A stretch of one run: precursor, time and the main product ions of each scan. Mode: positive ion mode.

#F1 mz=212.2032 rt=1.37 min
128.0980	98
136.1523	999
139.9512	39
150.1929	236
152.1699	138
164.1466	24
179.1201	219
180.2131	113
194.2119	451

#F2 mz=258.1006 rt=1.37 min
92.8888	16
94.9401	14
121.9040	16
140.9091	14
140.9194	19
159.0351	15
193.0824	14
214.0318	15
242.7266	17
258.0973	999

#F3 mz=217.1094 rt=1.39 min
85.1034	27
111.0986	25
155.1785	436
156.8212	35
158.0197	41
173.1587	999
199.1649	445

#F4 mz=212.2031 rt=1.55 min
72.1043	541
122.1159	24
136.1099	301
169.2135	154
178.1620	41
179.2112	999
180.1758	255
194.1343	398

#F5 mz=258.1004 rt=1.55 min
100.0061	14
120.9403	14
124.9415	16
135.8907	14
139.1471	14
154.1087	14
258.0974	999

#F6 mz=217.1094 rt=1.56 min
111.0444	140
155.0710	392
173.0815	330
199.0971	67
217.1075	999

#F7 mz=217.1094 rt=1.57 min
111.0414	315
125.0197	48
129.0647	228
155.1060	651
173.1313	464
176.0037	34
189.1829	144
198.0030	40
199.1838	999

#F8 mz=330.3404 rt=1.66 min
104.9925	17
153.1698	9
155.1928	9
186.0604	9
203.1592	9
210.2682	9
300.2377	11
330.3380	999

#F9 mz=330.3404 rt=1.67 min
163.1230	215
238.1973	320
248.0256	264
252.0280	281
252.9192	296
254.0235	176
256.2432	289
269.2491	285
312.2995	999
313.3116	641

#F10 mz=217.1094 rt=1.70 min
97.1031	45
155.1740	743
158.0577	199
173.1757	999
189.1678	72
199.1826	540

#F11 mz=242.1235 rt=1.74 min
80.9206	67
122.1277	95
142.1147	441
152.1133	202
188.8697	339
200.9480	40
210.1718	214
224.2077	798
225.1469	999

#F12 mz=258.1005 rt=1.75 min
107.0720	22
189.8331	18
215.1983	18
258.0972	999

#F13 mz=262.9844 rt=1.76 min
81.0125	332
105.0283	999
132.0845	208
167.1761	205
180.9764	160
189.9305	124
214.2162	109
217.2283	193
231.9234	203
245.2810	409

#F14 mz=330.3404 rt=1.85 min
119.0774	335
238.2578	999
253.9412	724
254.9893	772
269.7542	365
272.7844	402
286.1520	642
295.3340	764
312.2223	662
313.2918	347

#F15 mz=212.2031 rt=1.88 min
127.1480	87
136.1201	573
140.1598	999
179.1870	404
180.1255	431
184.0859	862

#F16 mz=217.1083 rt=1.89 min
83.0155	20
89.1214	170
129.1033	64
153.0713	34
155.1580	539
157.1914	86
158.0540	150
189.0797	167
199.1089	999

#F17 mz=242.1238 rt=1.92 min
109.0205	63
156.1635	40
207.2453	739
219.1498	297
224.0056	361
225.2253	999

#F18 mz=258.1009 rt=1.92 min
94.9376	14
105.9406	17
114.1439	18
129.9452	16
142.1594	27
245.8759	16
258.0973	999

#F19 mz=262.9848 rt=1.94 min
105.1232	501
107.0894	59
135.1577	96
145.0926	85
203.1388	278
206.2546	189
245.2303	999

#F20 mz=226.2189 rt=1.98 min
86.0506	999
122.0801	747
128.9397	475
138.0057	221
140.0223	427
141.8341	168
184.2159	259
185.0335	174
208.2563	152
209.2042	505

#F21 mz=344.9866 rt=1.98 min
179.1540	205
244.0807	119
263.0170	999
284.8507	302
286.3546	199
300.2245	227
300.8767	107
315.2540	228
325.7754	267
327.3039	701

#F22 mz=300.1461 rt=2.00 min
81.1065	193
123.1280	200
129.0119	185
231.1914	186
240.9563	111
258.1499	104
264.2331	212
281.1806	149
282.3506	999
283.0955	790

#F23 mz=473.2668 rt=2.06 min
239.0960	357
258.7093	758
325.2506	999
330.2221	370
388.1057	586
399.4820	629
405.0105	347
415.3802	633
416.2436	426
429.3057	634

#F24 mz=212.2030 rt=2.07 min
72.0959	860
136.1598	891
140.1523	592
148.0965	44
152.1422	656
153.1226	169
179.2157	999
194.2289	289
195.1744	400

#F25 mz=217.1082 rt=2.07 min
111.0735	166
121.1646	114
155.1397	999
157.0330	135
158.1259	76
173.1727	720
199.2019	919
200.1278	67

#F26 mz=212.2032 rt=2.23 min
126.1619	53
140.1604	125
151.1193	145
152.1599	912
195.2083	999

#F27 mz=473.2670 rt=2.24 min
315.1977	198
345.2280	225
357.1875	444
415.3201	974
429.4205	224
437.2226	284
438.3386	786
455.3222	472
456.4050	999
457.2324	180

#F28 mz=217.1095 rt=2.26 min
111.0870	42
129.1620	175
150.1443	57
173.1266	999
189.0880	91
199.2048	902

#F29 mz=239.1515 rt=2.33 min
89.0856	336
133.0368	999
151.1637	106
177.0785	265
195.1733	121
221.1800	125

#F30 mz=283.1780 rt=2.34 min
106.0211	20
133.0865	999
164.9215	37
177.1131	200
195.1243	27
239.1488	70
241.0995	33
280.8594	28
283.1759	190

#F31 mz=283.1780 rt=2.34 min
89.0759	572
133.0496	999
151.1431	30
177.1032	735
195.1861	169
221.1243	118
239.2219	132
247.1397	30
265.2026	252

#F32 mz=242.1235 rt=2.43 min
72.0933	25
170.0971	56
206.1988	64
207.2124	132
224.2088	794
225.2005	999

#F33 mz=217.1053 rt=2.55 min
121.1378	69
129.0737	30
135.1589	23
143.1422	33
155.1817	524
157.1862	36
158.1095	34
173.1042	781
199.2219	999

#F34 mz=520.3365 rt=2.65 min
203.1024	51
264.2739	122
459.4076	25
467.2588	95
485.2966	25
502.6835	498
503.3185	999

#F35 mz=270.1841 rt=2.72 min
171.0770	43
188.1041	24
200.1037	999
270.1822	188

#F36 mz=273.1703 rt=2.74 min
137.0867	67
139.1266	122
177.2213	58
185.1524	611
198.9177	106
219.1780	92
227.1674	100
228.1328	314
237.1919	174
255.2508	999

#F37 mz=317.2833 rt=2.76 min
128.9543	157
166.0475	22
234.9190	136
256.2284	999
317.2815	482

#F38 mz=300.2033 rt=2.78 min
185.0907	64
194.1097	139
231.2579	67
247.1588	134
268.2943	132
269.1926	133
273.2377	120
281.2965	50
282.2258	233
283.2896	999

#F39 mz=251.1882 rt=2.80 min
90.9463	32
93.8714	30
117.0913	39
127.9392	41
128.9540	999
148.8296	36
192.1534	36

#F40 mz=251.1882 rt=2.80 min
91.0773	56
117.1226	999
120.0106	63
128.8411	516
135.0849	132
152.1543	57
175.1830	174
191.0100	65
193.1508	130
233.2755	465

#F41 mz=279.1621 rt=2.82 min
128.9540	999
213.9223	155
226.2465	152

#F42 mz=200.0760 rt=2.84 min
90.9243	10
93.9045	12
120.8349	11
171.0763	19
200.0755	999

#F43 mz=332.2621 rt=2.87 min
91.0546	30
128.9543	55
170.1615	17
197.1542	101
207.2143	17
223.2431	16
235.2011	17
240.1975	74
324.0053	16
332.2603	999

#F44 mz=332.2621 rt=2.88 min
179.2192	207
197.2218	321
251.1274	156
296.2906	151
300.2787	121
304.2695	211
314.3121	999
315.2384	339
317.3077	302
323.8586	123

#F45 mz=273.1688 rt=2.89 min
171.1921	269
183.2331	245
185.0598	348
209.0148	149
213.0129	155
227.2085	350
228.2523	217
245.8351	161
255.2600	999
256.2350	429

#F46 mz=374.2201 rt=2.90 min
87.9897	179
292.3194	233
304.1521	999
316.2633	317
317.0127	197
338.3321	206
339.1483	187
356.3757	486
357.2553	639
364.6724	211

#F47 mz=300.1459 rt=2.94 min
164.1107	202
165.2081	158
218.1468	155
223.2321	105
241.2015	202
267.1917	151
268.2916	531
281.2926	150
282.2498	864
283.1647	999

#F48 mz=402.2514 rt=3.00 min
285.2748	308
301.3290	301
315.3565	999
342.3817	271
344.3217	695
356.1570	403
366.4184	297
367.2794	246
384.3939	724
402.2515	565

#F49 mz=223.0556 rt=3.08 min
90.8856	269
107.1039	145
114.8857	196
158.1347	171
192.1991	198
223.0542	999

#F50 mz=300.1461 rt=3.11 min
173.0385	8
194.1574	8
195.8214	7
254.2119	60
255.2160	24
264.8644	7
269.2912	7
280.9707	8
282.2431	8
300.1459	999

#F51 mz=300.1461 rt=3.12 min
109.0468	318
145.1745	156
171.0838	176
232.2748	160
254.2940	999
255.1511	524
272.0483	120
281.2222	234
282.2100	359
283.2260	988

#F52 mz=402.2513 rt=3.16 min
219.1915	241
249.2060	212
302.1566	607
325.2171	251
344.2052	999
358.2744	307
366.3550	228
384.3655	569
385.2932	684
393.8282	253

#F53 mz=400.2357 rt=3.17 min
238.1455	202
256.2106	187
299.2431	365
300.2032	999
339.4132	254
340.3289	239
342.3562	417
362.4375	349
382.2464	976
391.2978	526

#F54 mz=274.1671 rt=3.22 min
172.1067	369
192.1829	182
196.1658	274
206.1544	499
212.1802	362
216.2127	416
218.1505	196
242.2364	184
256.2352	999
257.1819	567

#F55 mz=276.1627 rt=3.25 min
117.0861	109
132.1766	34
170.1632	41
171.1160	190
172.1488	175
213.1777	76
218.1750	999
241.2503	43
249.0148	79
259.3020	49

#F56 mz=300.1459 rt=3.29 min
90.0555	8
149.0594	18
163.8425	9
172.9225	8
194.0101	9
206.2231	7
244.1237	7
259.0314	9
288.7798	8
300.1460	999

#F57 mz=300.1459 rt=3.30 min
95.0870	199
127.1180	170
142.0498	181
145.1725	272
150.1393	136
228.2806	185
239.2854	143
254.2472	999
273.2102	276
283.3241	644

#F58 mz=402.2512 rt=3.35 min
307.3773	110
330.2777	251
341.4198	215
342.2892	257
343.2996	192
344.2771	482
363.3715	111
366.3473	230
384.4249	999
385.3061	631

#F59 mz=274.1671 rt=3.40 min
157.0455	548
172.1100	941
196.1146	316
202.2153	231
238.2896	135
256.3037	999
264.7191	356

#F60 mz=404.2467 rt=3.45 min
88.0138	216
312.2066	185
316.8358	999
346.2380	275
359.3258	202
382.2661	251
386.2552	647
387.2899	495
395.2560	229
404.2408	877

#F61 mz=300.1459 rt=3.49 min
91.9386	8
100.8848	7
114.9292	7
145.1012	22
194.8777	7
233.1546	8
254.2121	24
255.2132	13
294.1616	11
300.1454	999

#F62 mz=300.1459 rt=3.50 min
145.1216	521
153.1286	108
198.9904	142
255.2996	114
255.9839	116
258.0425	63
268.3362	999
273.2630	221
281.3176	219
283.2466	160

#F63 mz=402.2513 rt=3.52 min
201.0395	176
249.0321	421
283.2772	300
301.2068	239
318.2512	215
344.2923	999
349.2722	356
365.3089	259
367.2565	181
385.2841	135

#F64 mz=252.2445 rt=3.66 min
71.0401	104
123.0621	54
125.1484	242
169.8608	74
175.1523	32
206.2244	108
222.0473	328
223.2079	257
234.2911	63
235.2908	999

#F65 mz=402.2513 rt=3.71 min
91.0987	171
174.1721	170
211.2462	184
236.2075	209
288.0238	330
310.3394	172
317.1447	267
320.2194	433
384.3708	999
385.2690	581

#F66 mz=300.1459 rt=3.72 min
168.1409	10
170.0980	7
186.2004	7
248.1706	7
270.1284	8
300.1460	999

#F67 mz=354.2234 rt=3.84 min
118.0517	233
155.1017	228
219.2474	202
295.1579	224
316.3301	297
318.2421	386
319.3118	676
323.3468	195
336.3123	999
337.2894	373

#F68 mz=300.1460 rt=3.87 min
207.1692	124
237.2913	251
239.0808	156
244.2844	83
250.2546	90
264.2812	114
268.3202	226
281.0382	270
282.3115	999
283.3431	981

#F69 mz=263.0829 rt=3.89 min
104.9928	362
127.8538	17
156.0428	14
164.1127	19
213.0445	14
258.1366	18
263.0828	999

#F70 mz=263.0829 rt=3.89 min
95.0866	337
105.0680	699
175.1700	167
197.1324	239
205.1591	657
207.2605	348
227.1812	315
244.2726	168
245.2384	999
246.2954	157

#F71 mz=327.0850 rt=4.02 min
98.9844	90
116.0711	519
194.0101	999
238.0373	30
282.2454	70

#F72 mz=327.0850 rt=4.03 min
116.1245	999
175.0040	60
177.2163	69
185.1300	64
194.0282	992
238.1766	61
251.0128	477
267.3205	59
282.3039	168
309.3406	146

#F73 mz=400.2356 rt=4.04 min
129.0111	389
131.0662	295
299.1525	504
300.2075	999
340.9461	382
342.4166	814
346.2161	271
358.8849	235
382.1562	829
383.1914	378

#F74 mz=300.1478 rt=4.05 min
123.0325	38
199.1240	62
238.2790	999
239.2475	359
243.2083	48
254.1909	302
265.2340	42
281.3447	167
282.1742	479
283.1962	215

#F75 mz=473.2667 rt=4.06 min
255.2776	279
329.1875	206
386.0668	221
411.2594	246
415.2427	798
417.2777	234
419.2250	254
437.3943	310
455.2825	999
456.2388	363

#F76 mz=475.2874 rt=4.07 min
374.3572	76
415.1876	76
416.3929	216
417.3611	999
419.2925	90
429.3447	109
437.3802	85
439.4343	103
457.2273	464
457.8294	83

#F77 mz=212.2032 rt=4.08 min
136.1421	68
139.8858	493
152.1440	809
153.2018	500
177.0499	82
179.2074	473
180.1263	311
194.1864	570
195.2214	999

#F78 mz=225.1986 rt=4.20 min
83.1128	39
84.9235	233
86.1105	345
95.1238	365
140.1519	999
143.1869	902
165.2127	240
166.8768	393
183.2247	60
207.2111	527

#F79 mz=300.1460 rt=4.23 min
100.8921	8
119.9757	9
219.9880	9
220.2551	8
232.1831	8
238.2171	16
239.2205	18
268.2650	16
300.1458	999

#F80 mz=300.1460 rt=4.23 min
216.9520	112
219.1675	86
238.2795	999
239.2163	243
241.1457	140
254.1928	110
268.9813	144
281.2862	100
282.2840	461
283.2349	437

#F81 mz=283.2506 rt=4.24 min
116.0411	339
147.1440	70
167.0251	96
203.0903	72
223.2535	172
238.2118	89
239.1428	149
247.1588	231
265.1318	999
266.2886	176

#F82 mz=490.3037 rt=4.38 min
229.1813	143
360.3615	259
389.3579	371
404.8740	249
430.2145	248
432.4778	150
458.4558	180
460.2543	146
472.2873	659
473.4439	999

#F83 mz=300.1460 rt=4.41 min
206.0380	8
223.1138	8
232.8681	8
238.2182	14
239.2217	18
242.1550	12
254.1986	26
268.1711	8
282.2426	8
300.1458	999

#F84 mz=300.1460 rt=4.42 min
162.1886	51
169.1340	50
179.2322	73
180.1907	100
198.1056	105
212.2708	51
225.1573	113
237.2949	97
254.2581	999
281.8316	615

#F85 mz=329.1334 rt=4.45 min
117.1511	60
137.1347	39
178.1456	999
227.2531	34
247.0117	145
251.0388	279
253.0610	426
255.2623	83
283.3154	52
311.2849	210

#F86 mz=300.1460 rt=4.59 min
143.1460	6
216.0693	7
239.2220	19
239.2509	24
300.1460	999

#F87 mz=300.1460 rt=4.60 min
151.1046	53
238.1972	999
239.2467	647
240.0120	60
253.2043	90
256.2431	41
268.2945	55
281.1065	75
282.3098	560
283.2215	104

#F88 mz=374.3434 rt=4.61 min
163.1142	77
282.2408	999
283.2712	100
312.2857	184
313.3738	481
315.7555	159
333.1594	93
338.3411	95
356.1746	397
357.2960	265

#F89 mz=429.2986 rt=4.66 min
319.0094	256
339.0945	179
341.2391	508
347.1832	414
356.4053	201
369.0636	172
371.3656	999
384.0494	177
389.0948	254
420.8337	256

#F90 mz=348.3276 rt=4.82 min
136.1189	84
155.0898	24
240.2747	999
254.2973	62
261.0587	35
274.0132	27
280.3201	38
303.3406	130
330.3965	249
331.3797	52

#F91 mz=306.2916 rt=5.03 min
168.1403	324
207.1817	999
208.0085	566
224.8856	470
246.2690	379
250.2778	360
262.2300	799
265.0229	528
278.1164	540
288.0498	839

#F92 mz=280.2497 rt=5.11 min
148.9843	96
152.0895	100
189.1402	122
201.0202	196
205.9333	583
215.8638	195
249.1620	206
252.1404	183
262.2650	705
263.2959	999

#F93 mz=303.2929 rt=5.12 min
105.0344	60
145.1884	21
174.1677	22
215.8869	22
220.9722	50
235.2270	21
240.2338	164
241.2374	261
242.2398	999
282.8960	29

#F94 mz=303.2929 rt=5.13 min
240.2477	253
241.2339	999
242.2144	800

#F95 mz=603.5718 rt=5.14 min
265.2894	395
302.2865	301
303.2493	358
465.4732	371
521.1450	280
543.1159	380
545.1592	282
585.4154	999
586.3821	782
587.5200	248

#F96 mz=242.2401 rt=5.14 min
241.1912	7
241.1979	6
241.2368	999
241.2609	14
241.2847	8
242.0875	13
242.1219	118
242.1757	7
242.2397	350
242.2873	5

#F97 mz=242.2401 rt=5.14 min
126.0975	219
157.1026	999
160.0728	152
172.2175	163
183.1577	594
184.1387	434
199.1815	402
206.2630	328
225.1474	919

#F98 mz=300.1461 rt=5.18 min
90.0553	52
123.0067	7
211.2072	8
215.9346	7
261.9988	7
282.2440	31
300.1458	999

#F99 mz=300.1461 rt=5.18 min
90.1211	192
171.1555	25
227.2717	26
256.2691	24
282.2535	999
283.2854	101

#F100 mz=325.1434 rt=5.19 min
143.0146	230
171.0075	83
191.1666	95
240.2697	77
263.2630	250
264.2581	551
265.0419	82
267.3159	145
283.2210	244
307.3174	999

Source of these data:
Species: Homo sapiens
Instrument: LTQ Orbitrap Velos
Study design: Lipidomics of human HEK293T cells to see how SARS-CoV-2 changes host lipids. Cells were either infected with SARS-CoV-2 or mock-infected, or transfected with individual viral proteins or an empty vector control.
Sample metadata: strain: HEK293T; time: 48 h; treatment: viral protein S plasmid; material: cells
Dataset: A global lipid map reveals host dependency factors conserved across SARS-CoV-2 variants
